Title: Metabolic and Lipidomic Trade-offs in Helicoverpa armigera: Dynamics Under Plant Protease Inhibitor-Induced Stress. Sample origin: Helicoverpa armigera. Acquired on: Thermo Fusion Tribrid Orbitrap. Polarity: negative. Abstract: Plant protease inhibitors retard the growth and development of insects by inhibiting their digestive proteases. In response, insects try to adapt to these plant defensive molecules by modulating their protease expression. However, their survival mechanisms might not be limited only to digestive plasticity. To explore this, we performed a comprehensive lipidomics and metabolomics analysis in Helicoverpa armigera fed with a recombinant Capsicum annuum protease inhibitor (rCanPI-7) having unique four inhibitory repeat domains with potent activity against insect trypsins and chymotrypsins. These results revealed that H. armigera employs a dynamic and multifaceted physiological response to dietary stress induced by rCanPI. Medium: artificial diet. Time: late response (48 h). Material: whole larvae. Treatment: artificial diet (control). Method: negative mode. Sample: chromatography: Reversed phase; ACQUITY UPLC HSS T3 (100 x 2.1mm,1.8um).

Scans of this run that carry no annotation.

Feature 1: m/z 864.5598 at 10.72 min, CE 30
97.8676 12
111.0267 13
152.9954 18
197.1035 13
202.1983 15
241.0121 29
242.0157 16
279.2325 42
281.2408 13
283.2646 17
284.2685 29
615.4229 14
636.7275 15
660.5178 33
864.5569 100

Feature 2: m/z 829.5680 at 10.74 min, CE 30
168.0427 4
277.2173 6
278.2209 5
279.2330 75
280.2364 100
281.2386 52
282.2395 12
283.2555 4
505.3109 2
506.3168 3
769.5486 10

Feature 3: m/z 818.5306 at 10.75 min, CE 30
128.9656 2
149.8704 2
247.0704 2
277.2170 4
279.2328 100
280.2364 19
281.2369 3
281.2497 3
339.1934 2
409.6740 3
441.5106 3
471.0711 2
504.3098 3
743.3823 3

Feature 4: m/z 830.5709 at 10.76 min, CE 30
107.0048 10
130.1408 9
130.9440 9
148.8064 12
148.8131 20
148.8199 26
148.8264 25
148.8339 50
148.8408 21
148.8473 21
148.8541 16
148.8609 11
148.8799 12
150.1933 9
161.8401 11
207.0132 9
210.1537 10
279.2333 100
280.2367 98
281.2376 75
282.2406 19
297.7816 11
635.4867 11
770.5551 14

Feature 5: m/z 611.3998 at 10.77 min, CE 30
79.9570 2
111.0028 1
209.8483 1
300.2468 1
392.4835 1
395.3893 27
395.4117 1
439.0604 1
441.4296 1
484.8875 1
523.0012 1
531.4404 2
611.3986 100

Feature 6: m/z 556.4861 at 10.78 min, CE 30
114.8492 9
135.9332 9
283.2644 10
288.2952 9
304.3034 11
309.2988 10
310.3031 13
321.2909 12
419.9566 12
433.8622 10
510.4794 100

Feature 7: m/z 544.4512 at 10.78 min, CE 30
75.3099 12
75.3896 12
94.1683 12
99.7101 13
121.7253 15
121.7302 17
129.0922 12
135.5859 12
173.4747 14
173.4890 100
187.6485 13
214.5079 13
217.6776 12
225.8401 13
257.7037 14
301.5806 12
326.6175 12
338.5000 15
456.2190 13

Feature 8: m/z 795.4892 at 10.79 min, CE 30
140.0115 9
148.8150 4
148.8242 5
148.8341 10
148.8440 6
148.8526 4
148.8628 2
148.9986 2
152.9725 2
167.9282 2
224.9503 2
277.2179 4
278.2202 3
279.2328 4
280.2366 3
461.7841 3
474.5428 2
572.2834 2
659.5135 100
708.1384 3

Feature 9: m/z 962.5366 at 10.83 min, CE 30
112.9854 100
180.0823 2
279.2338 4
318.6606 2
382.3860 2
559.5307 2

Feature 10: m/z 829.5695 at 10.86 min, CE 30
94.8654 3
201.0994 3
209.0788 3
277.2173 6
278.2192 7
279.2332 73
280.2363 100
281.2383 40
282.2423 10
406.4038 2
679.2747 3
769.5487 9
808.9073 3

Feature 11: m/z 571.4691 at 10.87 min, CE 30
78.0200 97
99.0103 90
117.9271 92
290.2440 100
407.7358 100
479.3009 93
515.4612 94

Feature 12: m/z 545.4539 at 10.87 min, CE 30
117.9027 26
148.8361 100
148.8532 52
183.0079 24
215.8768 22
260.1398 29
519.4084 29

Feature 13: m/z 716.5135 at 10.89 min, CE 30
140.0117 4
196.0381 3
255.2332 31
256.2365 30
257.2392 12
279.2331 84
280.2364 100
281.2391 46
453.2820 3
454.2845 3
716.5145 5

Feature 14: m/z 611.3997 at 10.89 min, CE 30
79.9572 2
92.9939 2
101.9674 2
105.0765 2
395.3893 25
407.3958 2
471.5236 2
558.9089 3
611.3987 100

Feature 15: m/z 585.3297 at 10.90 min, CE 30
159.0846 100
161.0639 2

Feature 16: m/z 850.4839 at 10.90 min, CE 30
112.9855 3
255.2330 30
279.2329 100
452.2782 6
714.5085 26

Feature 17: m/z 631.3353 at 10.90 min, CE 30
159.0846 100

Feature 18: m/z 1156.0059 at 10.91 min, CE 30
86.8966 87
148.1184 79
267.2252 80
281.2219 95
589.1362 77
609.6471 97
675.4992 83
842.6509 100

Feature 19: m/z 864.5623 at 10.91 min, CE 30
263.8084 26
279.2327 47
280.8154 27
288.8599 29
419.2588 30
527.5294 26
623.6730 27
645.8437 25
864.5599 100

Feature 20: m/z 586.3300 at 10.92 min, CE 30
159.0845 100
160.0878 16

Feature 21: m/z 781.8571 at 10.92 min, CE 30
90.8683 15
91.1072 15
192.0134 19
201.9807 17
255.2332 25
258.8822 19
277.2188 35
279.2337 100
325.0675 19
326.7637 17
409.1351 18
466.9210 19

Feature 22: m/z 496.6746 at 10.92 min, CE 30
135.6771 10
149.5476 10
173.4898 100
217.5121 10
254.6738 10
293.7430 11
341.7145 12
344.8538 11

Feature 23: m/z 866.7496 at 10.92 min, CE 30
110.0857 16
111.8891 18
114.8642 18
238.8475 14
255.2338 29
279.2327 100
281.2480 30
344.2326 17
500.5056 18
566.0222 17
707.7150 18

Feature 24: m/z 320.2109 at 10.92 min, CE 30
83.7696 10
137.5735 10
173.4867 100
294.7820 11
307.9061 10
310.5699 9

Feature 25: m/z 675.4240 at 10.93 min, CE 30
79.9535 78
84.1180 75
310.2575 100

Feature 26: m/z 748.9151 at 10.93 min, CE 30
78.9589 3
168.0430 21
169.0465 2
281.2486 3
282.2522 3
687.5449 5
688.5483 100

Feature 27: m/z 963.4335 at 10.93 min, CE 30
86.9147 23
112.9851 100
124.9433 22
151.9661 23
186.7834 23
406.8303 23
427.2872 22

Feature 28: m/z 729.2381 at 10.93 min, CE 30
75.8882 73
82.9845 81
110.9294 75
149.9215 76
163.7969 85
184.0153 73
275.3289 87
370.3666 74
370.9153 86
407.1718 92
427.5016 86
600.4428 83
661.5204 100

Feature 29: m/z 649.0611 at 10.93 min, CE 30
137.1232 67
138.0738 71
251.7633 74
343.8097 80
408.2424 79
408.2821 100
507.6531 79

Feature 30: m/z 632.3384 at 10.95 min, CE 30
159.0846 100
160.0880 12

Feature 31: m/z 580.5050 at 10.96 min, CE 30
89.0614 4
92.9101 4
109.0520 4
123.8779 5
139.9417 5
142.8219 5
171.1024 13
186.8834 4
258.1292 6
277.2173 17
278.2208 16
281.2488 90
282.2518 84
283.2641 100
284.2675 86
295.2276 75
296.2313 77
297.2436 87
298.2468 80
313.2388 12
314.2418 11
315.2537 10
316.2586 7
406.4489 4
440.8637 5
534.4888 7
580.5035 13

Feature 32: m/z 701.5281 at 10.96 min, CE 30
77.9463 4
78.9589 18
140.0116 100
148.8124 5
148.8223 9
148.8336 12
148.8437 6
148.8537 5
152.1040 3
271.1272 4
280.2365 5
470.8016 3
701.5242 91

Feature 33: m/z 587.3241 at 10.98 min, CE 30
159.0846 100
160.0843 5
160.0881 10
161.0815 18
161.0888 4

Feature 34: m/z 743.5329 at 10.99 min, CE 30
140.0115 5
196.0377 3
279.2330 67
280.2364 100
281.2394 49
282.2539 49
283.2550 37
284.2580 10
479.2953 2
480.3006 3
481.3030 3
743.5351 5

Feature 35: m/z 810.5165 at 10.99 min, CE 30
140.0113 4
196.0378 3
279.2329 100
280.2364 95
281.2368 11
281.2484 42
282.2520 57
283.2547 19
479.2991 2
480.2992 5
552.6534 2
648.1251 2
742.5270 16
790.5991 2

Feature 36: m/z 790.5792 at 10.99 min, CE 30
78.9588 10
122.9850 3
168.0430 46
169.0465 5
279.2334 2
729.5547 4
730.5589 100

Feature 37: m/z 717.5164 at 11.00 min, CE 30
140.0113 4
255.2330 24
256.2364 35
257.2393 19
258.2411 6
279.2329 64
280.2363 100
281.2391 65
282.2416 22
454.2841 4
717.5145 7

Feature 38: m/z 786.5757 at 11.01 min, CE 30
78.9589 10
89.0242 6
101.0243 4
119.0344 3
152.9957 43
278.2131 3
279.2329 43
281.2487 32
283.2642 100
415.2247 6
417.2405 11
419.2568 36
435.2521 6
437.2672 17
560.5038 6
578.5143 4
699.4967 17
740.5687 5
754.5536 4
771.5532 5
786.5745 3

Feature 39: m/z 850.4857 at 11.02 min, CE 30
112.9850 3
255.2329 30
279.2329 100
281.2486 5
361.8958 2
406.7805 2
452.2788 7
714.5072 26

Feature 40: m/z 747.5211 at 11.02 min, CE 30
168.0430 17
687.5451 100

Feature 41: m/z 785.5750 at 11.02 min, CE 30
118.9988 12
149.8308 13
152.9958 19
182.0582 33
204.0786 16
221.0816 12
255.1822 10
255.2319 14
256.2362 15
279.2330 94
280.2367 100
281.2490 32
282.2534 25
283.2641 24
284.2664 14
390.0244 11
461.3882 12
464.1978 12
490.9677 13
609.8462 12
629.1082 14
676.7755 13
721.5152 17
739.4130 11
753.5459 74
770.5490 88
785.5677 48

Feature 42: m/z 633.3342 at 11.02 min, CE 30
148.8250 2
148.8343 5
148.8439 2
159.0846 100
160.0882 11
161.0815 19
161.0884 3

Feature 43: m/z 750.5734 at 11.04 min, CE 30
78.9586 6
168.0431 18
169.0459 6
170.0470 3
199.1701 3
227.2017 27
255.2327 16
277.2173 21
279.2336 13
406.6649 2
406.7019 3
571.7112 2
572.1492 2
688.5491 12
689.5536 13
690.5551 100

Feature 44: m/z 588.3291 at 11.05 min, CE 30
90.9166 3
118.0736 4
159.0847 100
160.0834 13
160.0881 20
161.0812 29
161.0883 9
162.0848 6
267.9175 3
437.2431 3
482.3568 3

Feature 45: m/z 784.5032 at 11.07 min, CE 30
140.0118 4
152.9953 6
153.1289 3
154.0583 3
255.2333 17
256.2359 11
279.2330 100
280.2364 52
281.2361 5
281.2485 22
283.2647 15
417.2419 4
716.5132 8

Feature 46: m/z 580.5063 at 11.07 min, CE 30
171.1023 20
233.1914 31
238.2180 9
251.2021 9
277.2174 17
278.2204 15
280.2656 6
281.2491 43
282.2529 38
282.2803 56
283.2644 92
284.2678 94
295.2278 74
296.2314 79
297.2437 30
298.2470 32
306.2137 6
308.2951 28
313.2379 16
314.2416 16
322.2746 9
324.2900 11
407.1917 5
407.2223 6
415.0819 5
504.4789 100
534.4891 54
555.5168 6

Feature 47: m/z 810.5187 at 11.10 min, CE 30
79.9234 4
152.0067 4
201.0567 4
234.1853 5
277.2174 15
277.7141 4
279.2330 100
280.2361 98
281.2372 14
281.2484 40
282.2515 43
283.2545 21
318.3790 5
394.6634 5
406.3081 6
409.3572 5
447.2055 5
470.0529 4
478.2899 6
479.2981 5
488.6866 5
491.0842 4
503.6133 4
550.3776 6
627.6002 5
657.1838 5
665.8768 4
742.5316 14

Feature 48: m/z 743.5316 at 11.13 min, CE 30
140.0115 6
196.0375 3
255.2330 4
277.2176 6
278.2210 14
279.2337 65
280.2365 100
281.2389 39
281.2501 22
282.2537 48
283.2542 33
284.2563 10
285.2713 3
479.2941 2
480.3021 3
743.5347 6

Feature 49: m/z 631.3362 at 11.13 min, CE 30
159.0846 100

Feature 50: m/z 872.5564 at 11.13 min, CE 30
87.0976 4
89.0240 7
112.9854 100
113.9887 6
114.9899 7
127.0937 4
192.1269 4
218.7778 5
218.7901 4
225.1679 5
279.2329 11
281.2489 5
703.4586 5

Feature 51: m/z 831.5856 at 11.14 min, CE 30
168.0428 7
224.0687 4
279.2329 80
280.2364 96
281.2385 23
281.2484 59
282.2526 100
283.2550 61
284.2575 15
505.3127 3
506.3171 3
507.3239 4
508.3318 4
509.3328 2
770.5643 2
771.5648 21
